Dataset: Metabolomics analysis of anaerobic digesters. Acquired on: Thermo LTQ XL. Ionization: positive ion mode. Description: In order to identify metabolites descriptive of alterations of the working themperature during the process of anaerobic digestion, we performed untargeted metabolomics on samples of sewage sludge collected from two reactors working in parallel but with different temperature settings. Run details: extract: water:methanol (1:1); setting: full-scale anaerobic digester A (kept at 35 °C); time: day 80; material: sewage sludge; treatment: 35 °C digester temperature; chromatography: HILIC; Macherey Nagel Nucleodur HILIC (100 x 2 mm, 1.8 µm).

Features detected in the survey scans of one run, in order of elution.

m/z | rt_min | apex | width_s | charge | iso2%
325.071 | 21.91 | 1.2e4 | 12 | - | -
164.094 | 21.91 | 1.2e4 | 18 | - | -
459.350 | 21.91 | 8.0e3 | 27 | - | -
164.079 | 21.92 | 1.8e4 | 12 | - | -
120.966 | 21.92 | 1.7e4 | 9 | - | -
164.140 | 21.92 | 1.6e4 | 12 | - | -
218.996 | 21.92 | 7.7e3 | 12 | - | -
166.106 | 21.94 | 1.9e5 | 150 | - | -
164.124 | 21.94 | 1.2e4 | 23 | - | -
384.082 | 21.94 | 9.2e3 | 14 | - | -
241.049 | 21.95 | 7.5e3 | 11 | - | -
164.079 | 22.00 | 2.2e4 | 23 | - | -
286.106 | 22.00 | 1.4e4 | 12 | - | -
164.107 | 22.01 | 1.5e5 | 5 | - | -
74.096 | 22.01 | 9.4e4 | 137 | - | -
165.115 | 22.01 | 1.3e4 | 38 | - | -
105.042 | 22.01 | 1.0e4 | 26 | - | -
194.551 | 22.01 | 7.8e3 | 43 | - | -
204.016 | 22.03 | 8.7e3 | 18 | - | -
507.328 | 22.03 | 8.5e3 | 13 | - | -
382.028 | 22.03 | 8.3e3 | 15 | - | -
164.107 | 22.04 | 9.3e4 | 12 | - | -
59.061 | 22.04 | 2.4e4 | 10 | - | -
146.093 | 22.04 | 1.8e4 | 21 | - | -
194.117 | 22.06 | 9.0e3 | 48 | - | -
131.162 | 22.07 | 8.4e3 | 12 | - | -
165.109 | 22.09 | 3.3e5 | 10 | - | -
80.993 | 22.09 | 7.6e3 | 15 | - | -
59.062 | 22.10 | 9.0e3 | 9 | - | -
287.116 | 22.13 | 1.2e5 | 55 | - | -
178.125 | 22.13 | 2.2e4 | 52 | - | -
77.071 | 22.13 | 8.4e3 | 31 | - | -
164.090 | 22.13 | 7.3e3 | 22 | - | -
268.097 | 22.15 | 2.5e4 | 14 | - | -
411.321 | 22.15 | 1.3e4 | 37 | - | -
212.086 | 22.15 | 1.2e4 | 70 | - | -
330.336 | 22.15 | 9.4e3 | 86 | - | -
144.982 | 22.16 | 2.4e4 | 35 | - | -
286.119 | 22.16 | 2.1e4 | 14 | - | -
286.106 | 22.16 | 1.9e4 | 7 | - | -
370.331 | 22.16 | 8.6e3 | 7 | - | -
260.044 | 22.16 | 7.7e3 | 5 | - | -
449.216 | 22.16 | 7.4e3 | 12 | - | -
204.015 | 22.18 | 7.7e3 | 14 | - | -
268.098 | 22.21 | 2.0e4 | 5 | - | -
83.060 | 22.22 | 9.6e3 | 34 | - | -
117.113 | 22.24 | 3.6e4 | 11 | - | -
60.057 | 22.24 | 7.9e3 | 5 | - | -
165.965 | 22.25 | 9.4e3 | 50 | - | -
242.087 | 22.29 | 1.5e4 | 11 | - | -
183.047 | 22.29 | 8.1e3 | 11 | - | -
112.896 | 22.30 | 1.9e4 | 31 | - | -
302.305 | 22.30 | 1.1e4 | 81 | - | -
164.116 | 22.32 | 3.0e4 | 19 | - | -
459.350 | 22.32 | 9.4e3 | 20 | - | -
247.209 | 22.32 | 7.5e3 | 32 | - | -
325.073 | 22.33 | 1.7e4 | 33 | - | -
155.087 | 22.33 | 1.3e4 | 10 | - | -
326.067 | 22.33 | 1.1e4 | 61 | - | -
328.321 | 22.33 | 8.5e3 | 13 | - | -
281.189 | 22.33 | 8.4e3 | 11 | - | -
64.015 | 22.35 | 2.5e5 | 15 | - | -
164.049 | 22.35 | 2.2e4 | 227 | - | -
217.104 | 22.35 | 7.3e3 | 27 | - | -
204.141 | 22.36 | 1.4e4 | 10 | - | -
104.107 | 22.36 | 1.0e4 | 91 | - | -
195.122 | 22.36 | 8.1e3 | 9 | - | -
286.106 | 22.38 | 1.7e4 | 26 | - | -
207.159 | 22.42 | 8.0e3 | 15 | - | -
165.109 | 22.44 | 2.8e5 | 5 | - | -
438.378 | 22.44 | 7.6e3 | 6 | - | -
96.921 | 22.45 | 7.5e3 | 32 | - | -
164.107 | 22.48 | 6.8e4 | 5 | - | -
182.031 | 22.48 | 1.1e4 | 19 | - | -
268.103 | 22.50 | 1.1e4 | 9 | - | -
400.000 | 22.50 | 1.1e4 | 9 | - | -
164.092 | 22.51 | 7.6e3 | 12 | - | -
146.093 | 22.54 | 2.0e4 | 25 | - | -
286.107 | 22.54 | 1.2e4 | 14 | - | -
166.116 | 22.54 | 1.2e4 | 10 | - | -
138.938 | 22.54 | 7.3e3 | 6 | - | -
165.109 | 22.56 | 3.0e5 | 14 | - | -
268.097 | 22.56 | 2.3e4 | 9 | - | -
224.128 | 22.57 | 9.9e3 | 8 | - | -
95.024 | 22.57 | 7.3e3 | 8 | - | -
118.086 | 22.59 | 7.6e4 | 49 | - | -
114.091 | 22.59 | 1.6e4 | 17 | - | -
199.180 | 22.60 | 9.9e3 | 54 | - | -
60.044 | 22.62 | 3.3e5 | 9 | - | -
81.987 | 22.62 | 2.7e4 | 34 | - | -
112.895 | 22.62 | 2.2e4 | 12 | - | -
164.121 | 22.63 | 1.2e4 | 13 | - | -
56.049 | 22.65 | 9.7e3 | 5 | - | -
124.095 | 22.68 | 9.0e3 | 5 | - | -
286.120 | 22.69 | 2.8e4 | 9 | - | -
164.079 | 22.69 | 2.2e4 | 24 | - | -
66.149 | 22.69 | 1.2e4 | 22 | - | -
288.117 | 22.69 | 1.2e4 | 19 | - | -
507.328 | 22.69 | 1.1e4 | 17 | - | -
289.112 | 22.69 | 1.0e4 | 7 | - | -
